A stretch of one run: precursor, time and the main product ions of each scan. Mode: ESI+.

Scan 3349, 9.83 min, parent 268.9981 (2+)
[
186.995:7,
104.992:100,
62.982:5
]

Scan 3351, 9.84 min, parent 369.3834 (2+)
[
369.385:46,
324.364:5,
324.325:100,
202.229:3,
198.185:3,
161.132:6,
147.117:7,
109.101:6,
95.085:4,
71.085:3
]

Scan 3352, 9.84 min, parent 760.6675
[
516.787:14,
480.451:11,
216.097:9,
197.842:10,
184.073:34,
126.962:10,
100.084:10,
91.998:20,
60.056:100,
59.060:11
]

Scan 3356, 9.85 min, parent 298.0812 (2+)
[
300.062:100,
284.030:19,
282.050:10,
267.998:3,
266.020:2
]

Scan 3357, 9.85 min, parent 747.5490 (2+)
[
618.621:4,
462.733:3,
428.995:3,
405.751:3,
291.481:3,
272.924:4,
272.784:4,
184.073:100,
125.000:4,
86.096:9
]

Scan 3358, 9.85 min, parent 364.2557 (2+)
[
297.132:6,
294.154:7,
207.318:6,
203.052:8,
165.474:7,
150.026:50,
149.023:79,
135.810:6,
58.073:21,
57.070:100
]

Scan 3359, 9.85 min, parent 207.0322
[
207.031:94,
193.878:38,
149.096:52,
123.116:48,
111.043:38,
109.101:40,
62.928:30,
60.056:100,
51.905:29
]

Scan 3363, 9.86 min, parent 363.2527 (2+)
[
167.034:2,
149.023:100,
99.117:3,
57.070:93
]

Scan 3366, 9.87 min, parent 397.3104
[
397.310:100,
379.313:25,
282.893:25,
52.036:19
]

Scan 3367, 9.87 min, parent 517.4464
[
386.364:93,
373.859:96,
295.903:89,
272.787:100,
181.083:93,
174.072:86,
94.012:77,
76.021:68,
50.955:60
]

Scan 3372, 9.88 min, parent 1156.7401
[
1113.228:8,
1046.328:10,
523.529:9,
505.519:10,
397.366:8,
265.308:8,
254.248:8,
236.237:100,
224.237:8,
189.082:7
]

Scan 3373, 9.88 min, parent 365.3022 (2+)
[
203.052:100,
185.042:44
]

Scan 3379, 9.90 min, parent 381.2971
[
381.292:100,
214.968:10,
132.156:10,
121.157:9,
68.006:9,
59.005:9
]

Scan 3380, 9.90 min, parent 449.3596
[
449.361:100,
286.799:17,
271.788:14,
213.070:16,
152.050:13,
62.982:15
]

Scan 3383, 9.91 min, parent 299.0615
[
299.063:22,
285.027:100,
283.049:40,
268.996:7,
267.017:5,
215.801:6,
104.913:4,
91.057:7,
73.047:6,
62.982:4
]

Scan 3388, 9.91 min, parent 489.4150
[
459.915:87,
407.204:67,
377.188:100,
321.125:94,
185.856:72,
122.970:65,
117.038:71,
88.962:70
]

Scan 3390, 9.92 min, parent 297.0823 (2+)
[
299.061:100,
283.030:19,
281.050:10,
266.998:4,
225.042:3,
91.057:3,
73.047:2
]

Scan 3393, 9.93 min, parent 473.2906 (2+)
[
484.748:32,
473.288:100,
471.755:22,
258.117:22,
187.026:26,
185.030:48,
171.014:23,
120.028:24,
60.288:20,
56.825:18
]

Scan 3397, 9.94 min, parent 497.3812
[
497.380:100,
132.137:16,
91.998:18,
66.056:16,
61.043:15
]

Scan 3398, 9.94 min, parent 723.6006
[
723.600:100,
707.943:9,
495.284:8,
412.027:7,
330.048:7,
298.883:7,
93.975:6,
91.998:14,
58.086:6,
55.028:6
]

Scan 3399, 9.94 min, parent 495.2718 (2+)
[
495.270:100,
415.416:16,
415.362:19,
120.723:14,
102.481:13,
63.794:13,
62.269:13,
61.686:12,
55.781:12,
50.295:12
]

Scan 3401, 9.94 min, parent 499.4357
[
475.399:10,
391.352:2,
391.306:9,
239.113:14,
223.117:6,
221.100:2,
171.014:100,
155.019:19,
153.003:20,
137.008:3
]

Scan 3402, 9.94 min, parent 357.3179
[
209.079:5,
123.042:4,
105.036:5,
101.059:5,
95.016:100,
93.036:6,
79.021:4,
77.005:19,
75.026:5,
61.010:11
]

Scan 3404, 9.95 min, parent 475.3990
[
363.169:25,
307.109:19,
251.045:18,
171.013:100,
155.020:26,
153.002:17,
97.961:16,
73.939:18,
72.982:19
]

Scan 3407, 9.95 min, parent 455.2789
[
329.159:12,
313.164:50,
311.148:7,
185.029:100,
171.014:28,
169.034:64,
167.019:41,
153.039:43,
153.003:6,
151.024:18
]

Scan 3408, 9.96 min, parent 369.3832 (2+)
[
369.383:50,
327.078:4,
324.325:100,
213.736:4,
187.249:3,
169.945:4,
112.266:3,
109.101:3,
107.756:3,
95.085:4
]

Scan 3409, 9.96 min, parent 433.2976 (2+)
[
433.299:24,
283.085:15,
281.106:17,
267.089:25,
229.001:100,
214.986:34,
213.006:30,
197.012:19,
104.992:28,
98.984:56
]

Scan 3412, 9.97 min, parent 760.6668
[
286.943:10,
191.167:11,
184.073:51,
91.999:10,
80.932:8,
60.056:100
]

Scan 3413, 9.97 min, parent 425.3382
[
425.338:100,
365.104:3,
251.114:2,
226.785:2,
203.052:2,
185.042:2,
143.941:2,
62.982:1,
59.986:1,
53.952:1
]

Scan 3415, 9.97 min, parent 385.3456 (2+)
[
385.345:41,
367.335:100,
324.325:24,
213.164:20,
161.132:21,
159.117:41,
109.101:24,
105.070:30,
95.085:30,
81.070:34
]

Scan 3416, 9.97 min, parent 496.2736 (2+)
[
496.273:100,
483.487:30,
272.787:30,
272.478:28,
216.353:26,
171.022:26,
108.143:26,
87.736:28,
69.937:26,
53.859:26
]

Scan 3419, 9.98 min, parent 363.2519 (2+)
[
149.023:100,
99.116:3,
57.070:89
]

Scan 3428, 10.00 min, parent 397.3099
[
397.309:100,
272.871:28,
247.946:25,
120.905:25,
101.043:33
]

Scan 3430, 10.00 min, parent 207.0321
[
207.032:100,
132.834:30,
105.069:33,
64.977:45,
60.056:62
]

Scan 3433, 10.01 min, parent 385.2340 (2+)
[
385.234:30,
367.335:100,
213.163:23,
173.132:21,
159.116:46,
133.101:21,
109.101:20,
105.070:29,
95.085:32,
81.070:26
]

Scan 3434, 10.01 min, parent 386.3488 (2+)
[
386.348:45,
368.387:13,
368.339:100,
214.167:14,
160.120:18,
159.116:28,
105.070:15,
95.085:21,
83.085:13,
81.070:14
]

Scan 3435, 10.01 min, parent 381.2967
[
381.291:100,
272.866:15,
269.197:11,
250.029:12,
227.172:12,
123.116:10,
120.930:10,
120.844:10,
78.964:12,
57.033:9
]

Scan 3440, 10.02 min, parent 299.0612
[
299.061:16,
285.028:100,
283.049:46,
268.996:15,
267.019:11,
227.752:6,
194.812:6,
91.057:17,
80.948:5,
73.047:13
]

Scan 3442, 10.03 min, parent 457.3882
[
391.303:4,
319.995:2,
239.112:8,
171.014:100,
169.036:3,
155.019:23,
153.003:21,
143.057:2,
137.008:5
]

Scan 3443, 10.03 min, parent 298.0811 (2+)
[
300.061:100,
284.030:19,
282.051:10,
267.999:3
]

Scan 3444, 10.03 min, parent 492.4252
[
475.398:36,
391.304:11,
270.242:16,
240.013:4,
239.113:22,
223.117:9,
174.129:5,
171.013:100,
155.019:20,
153.003:16
]

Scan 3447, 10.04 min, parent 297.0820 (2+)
[
299.061:100,
283.030:19,
281.050:10,
266.998:4,
225.042:2,
91.057:3,
73.047:2
]

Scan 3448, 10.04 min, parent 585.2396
[
545.838:41,
340.001:56,
211.205:74,
186.818:37,
123.116:38,
95.085:85,
85.101:100,
81.070:63,
71.085:60,
57.070:99
]

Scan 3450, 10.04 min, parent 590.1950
[
590.190:100,
411.761:72,
263.943:63,
232.769:72,
118.856:65,
113.100:73,
75.039:52,
73.962:55,
62.095:54,
58.910:53
]

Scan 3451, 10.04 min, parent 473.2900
[
473.289:100,
336.264:19,
313.162:24,
294.975:20,
214.862:21,
185.029:18,
169.034:29,
70.885:18
]

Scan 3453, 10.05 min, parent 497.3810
[
497.380:100,
311.678:21,
240.525:19,
204.356:19,
125.653:15,
114.069:19,
85.769:16,
69.570:14,
66.808:15,
55.457:16
]

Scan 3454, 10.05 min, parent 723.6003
[
723.600:100,
591.478:6,
540.203:6,
484.757:5,
423.899:5,
400.393:5,
272.883:5,
59.917:4,
53.915:5
]

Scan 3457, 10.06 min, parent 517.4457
[
276.131:50,
205.183:60,
174.111:49,
174.000:51,
171.014:100
]

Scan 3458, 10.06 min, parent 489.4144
[
334.389:100,
129.089:85,
88.040:81,
83.920:75,
77.023:94
]

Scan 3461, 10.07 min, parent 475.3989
[
440.426:16,
239.111:26,
226.909:15,
208.756:18,
171.014:100
]

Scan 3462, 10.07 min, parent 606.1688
[
484.391:97,
271.904:94,
250.973:100,
214.845:88
]

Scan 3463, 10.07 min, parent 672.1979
[
548.580:9,
149.067:8,
108.958:7,
104.992:100
]

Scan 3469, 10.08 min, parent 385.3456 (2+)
[
385.342:53,
367.335:100,
324.325:72,
159.117:49,
133.101:33,
109.101:30,
105.070:43,
95.086:38,
93.070:33,
81.070:49
]

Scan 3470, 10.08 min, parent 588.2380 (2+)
[
485.549:100,
333.289:82,
249.292:83,
181.188:86,
174.757:85,
168.839:85,
150.012:83,
114.331:84,
100.462:82,
54.671:83
]

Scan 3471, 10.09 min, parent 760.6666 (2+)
[
346.417:10,
326.927:14,
311.380:11,
195.837:10,
184.073:54,
184.059:11,
143.785:11,
99.135:10,
85.061:10,
60.056:100
]

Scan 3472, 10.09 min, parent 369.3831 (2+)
[
369.383:49,
324.325:100,
302.133:3,
213.922:3,
123.042:3,
113.060:9,
85.065:5,
71.085:4,
67.054:11,
57.070:4
]

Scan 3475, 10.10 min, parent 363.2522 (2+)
[
149.023:100,
99.117:3,
57.070:89
]

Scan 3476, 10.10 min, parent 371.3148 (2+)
[
268.265:8,
147.065:40,
129.054:100,
111.044:67,
101.060:53,
91.057:6,
83.049:8,
71.085:31,
57.070:18,
55.054:8
]

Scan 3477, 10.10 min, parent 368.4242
[
368.424:100,
277.219:2,
118.851:2,
102.958:2,
95.108:2,
91.997:2,
70.890:2,
60.081:2
]

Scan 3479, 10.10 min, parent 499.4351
[
475.397:8,
391.304:9,
239.112:17,
223.118:7,
221.102:3,
171.014:100,
155.018:21,
153.003:21,
137.009:2
]

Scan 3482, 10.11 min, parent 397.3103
[
397.312:100,
352.356:52,
81.070:30,
80.947:29,
71.086:33
]

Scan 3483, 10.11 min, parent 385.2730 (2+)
[
367.336:73,
324.326:100,
159.117:48,
119.085:56,
95.085:74,
93.070:85,
91.054:67,
81.070:61,
79.054:66,
67.054:74
]

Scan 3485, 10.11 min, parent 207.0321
[
207.031:100,
203.182:32,
173.975:40,
161.133:40,
149.096:39,
110.116:33,
93.070:39,
91.998:75,
80.032:32,
60.056:92
]

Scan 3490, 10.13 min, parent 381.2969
[
111.044:100,
64.978:77
]

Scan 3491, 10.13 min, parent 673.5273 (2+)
[
523.143:2,
293.792:2,
184.073:100,
125.000:3,
86.096:7,
60.081:2
]

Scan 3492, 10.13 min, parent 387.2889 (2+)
[
387.288:63,
119.085:63,
107.085:50,
105.070:48,
95.085:55,
93.070:77,
91.054:76,
81.070:77,
79.054:100,
67.054:77
]

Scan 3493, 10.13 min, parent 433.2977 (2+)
[
433.297:23,
281.105:23,
267.089:23,
229.001:100,
214.986:42,
213.006:30,
197.011:24,
186.995:20,
104.992:19,
98.984:63
]

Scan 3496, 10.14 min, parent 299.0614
[
299.063:28,
285.027:100,
283.048:57,
268.996:12,
267.017:9,
240.056:8,
215.075:6,
91.057:12,
73.047:14,
62.982:6
]

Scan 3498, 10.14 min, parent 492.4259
[
475.398:47,
471.190:5,
391.305:19,
331.155:4,
239.112:31,
223.117:16,
221.103:6,
171.014:100,
155.019:20,
153.003:23
]

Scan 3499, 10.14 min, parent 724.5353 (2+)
[
706.523:100,
696.733:48,
475.549:44,
273.361:48,
222.096:78,
192.972:44,
191.179:53,
180.086:83,
109.101:74,
78.623:44
]

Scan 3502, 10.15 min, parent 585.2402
[
521.787:43,
441.152:41,
294.803:48,
211.205:53,
198.084:35,
109.101:54,
95.085:82,
85.101:40,
71.085:100,
57.070:87
]

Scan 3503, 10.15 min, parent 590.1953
[
590.191:100,
337.276:40,
295.945:40,
122.047:41,
68.989:37,
53.919:27,
53.005:34
]

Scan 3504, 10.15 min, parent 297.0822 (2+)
[
299.061:100,
283.030:20,
281.050:10,
266.998:4,
225.043:2,
91.057:3,
73.047:3
]

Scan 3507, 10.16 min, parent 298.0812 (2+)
[
300.062:100,
284.030:18,
282.050:12,
268.000:3
]

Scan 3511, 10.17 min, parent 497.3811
[
497.380:100,
369.853:22,
355.436:19,
314.351:19,
291.162:19,
160.844:20,
130.978:22,
102.961:19
]

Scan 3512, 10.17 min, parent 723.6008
[
723.598:100,
517.871:7,
312.692:6,
280.713:7,
235.194:6,
119.113:6,
91.997:8,
65.885:5
]

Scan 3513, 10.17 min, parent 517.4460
[
396.621:99,
289.449:100,
210.928:90,
66.692:65,
53.608:70,
52.853:79,
51.519:69,
50.273:63
]

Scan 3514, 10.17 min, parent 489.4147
[
375.221:100,
260.270:77,
237.135:99,
94.950:76,
68.055:74,
53.911:66
]

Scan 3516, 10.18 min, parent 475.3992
[
330.011:15,
285.969:15,
272.712:16,
172.013:17,
171.014:100,
155.019:21,
153.003:18
]

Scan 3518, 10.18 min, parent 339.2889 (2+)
[
339.289:100,
135.117:34,
97.101:55,
95.085:55,
83.085:83,
81.070:45,
69.070:81,
67.054:37,
57.070:48,
55.054:38
]

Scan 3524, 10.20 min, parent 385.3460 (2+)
[
367.335:96,
324.325:59,
159.117:57,
105.070:72,
95.085:69,
93.070:76,
91.054:87,
81.070:79,
79.054:79,
67.054:100
]

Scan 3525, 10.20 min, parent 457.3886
[
391.304:4,
239.112:8,
223.117:3,
221.102:3,
171.014:100,
155.019:22,
153.003:20,
137.008:3
]

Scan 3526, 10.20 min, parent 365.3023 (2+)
[
365.302:2,
203.052:100,
185.042:45
]

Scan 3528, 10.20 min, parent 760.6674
[
485.000:9,
309.667:10,
272.700:8,
204.998:9,
184.073:30,
159.195:9,
60.056:100
]

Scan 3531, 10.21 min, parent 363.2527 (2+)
[
167.034:3,
149.023:98,
99.117:2,
71.085:2,
57.070:100
]

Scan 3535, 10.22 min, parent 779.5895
[
636.305:4,
402.079:3,
332.954:3,
322.123:3,
306.681:3,
184.073:100,
124.999:4,
86.096:6,
67.972:3
]

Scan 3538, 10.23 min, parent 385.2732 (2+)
[
367.336:55,
324.325:81,
131.085:48,
105.070:57,
95.085:58,
93.070:70,
91.054:86,
81.070:87,
79.054:79,
67.054:100
]

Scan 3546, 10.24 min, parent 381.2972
[
381.295:100,
353.359:55,
283.069:16,
137.075:16,
106.921:16,
94.089:14,
78.105:14,
61.995:14
]

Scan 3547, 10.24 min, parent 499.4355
[
475.400:9,
391.305:9,
239.113:14,
223.118:5,
221.103:3,
171.014:100,
155.019:19,
153.003:19,
137.008:3
]

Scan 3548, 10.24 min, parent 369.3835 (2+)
[
369.383:47,
327.077:4,
324.326:100,
209.078:4,
173.991:4,
121.101:4,
113.059:4,
71.086:3,
67.054:5,
57.070:3
]

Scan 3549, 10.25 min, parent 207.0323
[
207.032:81,
121.101:41,
95.085:53,
91.054:37,
60.056:100
]

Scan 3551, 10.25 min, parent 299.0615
[
299.063:24,
285.027:100,
283.048:45,
268.996:10,
267.018:9,
246.832:5,
123.041:5,
91.057:14,
73.047:7
]

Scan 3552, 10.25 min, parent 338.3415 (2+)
[
338.341:100,
321.316:14,
303.304:16,
256.263:58,
97.101:21,
95.085:15,
83.086:28,
81.070:15,
69.070:20,
57.070:22
]

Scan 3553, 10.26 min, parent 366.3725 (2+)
[
366.372:82,
284.294:100,
204.056:20,
203.052:16,
186.045:8,
185.042:8,
88.076:3
]

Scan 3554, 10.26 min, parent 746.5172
[
746.513:100,
348.305:14,
333.703:11,
301.224:11,
184.073:36,
174.800:12,
91.998:21
]

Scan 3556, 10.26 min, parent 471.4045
[
405.320:22,
253.128:8,
237.133:44,
235.116:5,
185.029:100,
171.014:10,
169.034:81,
167.019:39,
153.039:41,
151.024:19
]

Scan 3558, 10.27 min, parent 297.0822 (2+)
[
299.061:100,
283.030:19,
281.050:9,
266.999:3,
225.043:3,
91.057:3,
73.047:2
]

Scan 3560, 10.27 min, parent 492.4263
[
475.400:39,
391.306:19,
239.112:22,
223.117:10,
221.102:5,
171.014:100,
155.019:15,
153.003:22,
112.014:3
]

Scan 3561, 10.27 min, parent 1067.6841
[
568.532:23,
558.859:6,
550.518:100,
532.506:8,
439.057:6,
324.325:20,
306.314:14,
244.226:7,
174.096:6,
162.076:24
]

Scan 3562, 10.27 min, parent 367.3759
[
367.375:100,
285.298:91,
284.294:29,
214.986:6,
205.057:11,
204.056:4,
203.052:9,
187.047:4,
185.042:4,
83.085:6
]

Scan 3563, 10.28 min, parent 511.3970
[
484.717:91,
355.066:91,
320.784:83,
163.531:78,
89.136:100,
86.399:75,
75.279:69,
59.326:88
]

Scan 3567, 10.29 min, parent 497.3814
[
497.382:100,
461.438:16,
456.955:14,
394.186:19,
214.892:16,
210.034:15,
94.046:13,
91.998:27,
87.119:12,
75.914:14
]

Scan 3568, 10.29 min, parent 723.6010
[
723.598:100,
484.404:7,
468.103:6,
248.036:6,
236.068:6,
211.071:6,
184.073:11,
101.010:5,
91.998:5,
81.873:5
]

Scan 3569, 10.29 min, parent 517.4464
[
371.051:71,
328.715:84,
260.768:81,
171.014:100,
88.994:75,
80.943:60,
58.016:73
]

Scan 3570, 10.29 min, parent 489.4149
[
355.384:100,
272.160:87,
259.284:77,
215.031:65,
169.987:68,
143.875:95,
121.129:64,
53.955:53
]

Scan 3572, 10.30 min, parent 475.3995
[
442.892:11,
433.198:12,
251.091:10,
171.014:100,
155.019:12,
153.053:11,
153.003:16,
115.104:10,
103.136:11,
64.977:10
]

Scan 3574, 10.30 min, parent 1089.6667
[
1089.666:100,
928.588:70,
766.540:65,
590.510:67,
522.146:32,
419.045:21,
364.119:49,
91.997:23
]

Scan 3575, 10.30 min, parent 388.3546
[
388.354:100,
124.857:13,
105.070:15,
89.059:17,
81.070:19,
69.070:12,
67.054:30
]

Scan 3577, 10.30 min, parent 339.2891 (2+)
[
339.289:100,
257.265:48,
121.100:45,
109.101:52,
97.101:72,
95.085:81,
83.085:100,
81.070:42,
69.070:73,
57.070:57
]

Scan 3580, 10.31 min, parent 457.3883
[
391.306:2,
239.112:9,
223.117:3,
221.102:2,
213.060:2,
171.014:100,
155.019:17,
153.003:21,
137.008:3
]

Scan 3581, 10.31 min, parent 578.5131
[
578.507:57,
135.117:62,
121.101:40,
109.101:39,
97.101:50,
95.085:75,
83.085:63,
81.070:68,
69.070:100,
67.054:44
]

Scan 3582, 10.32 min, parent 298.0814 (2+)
[
300.062:100,
284.031:20,
282.051:9,
267.998:4,
91.057:2
]

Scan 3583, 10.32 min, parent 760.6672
[
557.906:12,
498.473:11,
424.976:13,
367.124:14,
313.274:14,
184.073:30,
177.993:12,
112.848:9,
60.056:100,
53.033:10
]

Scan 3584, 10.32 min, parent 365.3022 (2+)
[
365.303:2,
203.052:100,
185.042:42
]

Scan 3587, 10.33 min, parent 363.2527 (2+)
[
149.023:100,
99.117:3,
57.070:87
]

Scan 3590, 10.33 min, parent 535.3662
[
271.830:12,
248.990:41,
234.975:31,
232.996:42,
230.980:40,
216.965:14,
214.986:100,
119.927:10
]

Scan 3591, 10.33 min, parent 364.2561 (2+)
[
343.157:7,
303.488:6,
285.823:7,
203.052:16,
154.360:7,
150.027:49,
149.023:88,
123.210:6,
58.073:23,
57.070:100
]

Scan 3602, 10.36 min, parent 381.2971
[
353.360:100,
320.827:57,
166.153:44,
62.982:54
]

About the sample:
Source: Homo sapiens
Instrument: Thermo Q Exactive Orbitrap
Genotype: wild type
Time: 24 hours
Method: reversed phase C18, positive mode
Material: lung cancer cells
Strain: A549
Sample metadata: sample source: A549 cell line
Data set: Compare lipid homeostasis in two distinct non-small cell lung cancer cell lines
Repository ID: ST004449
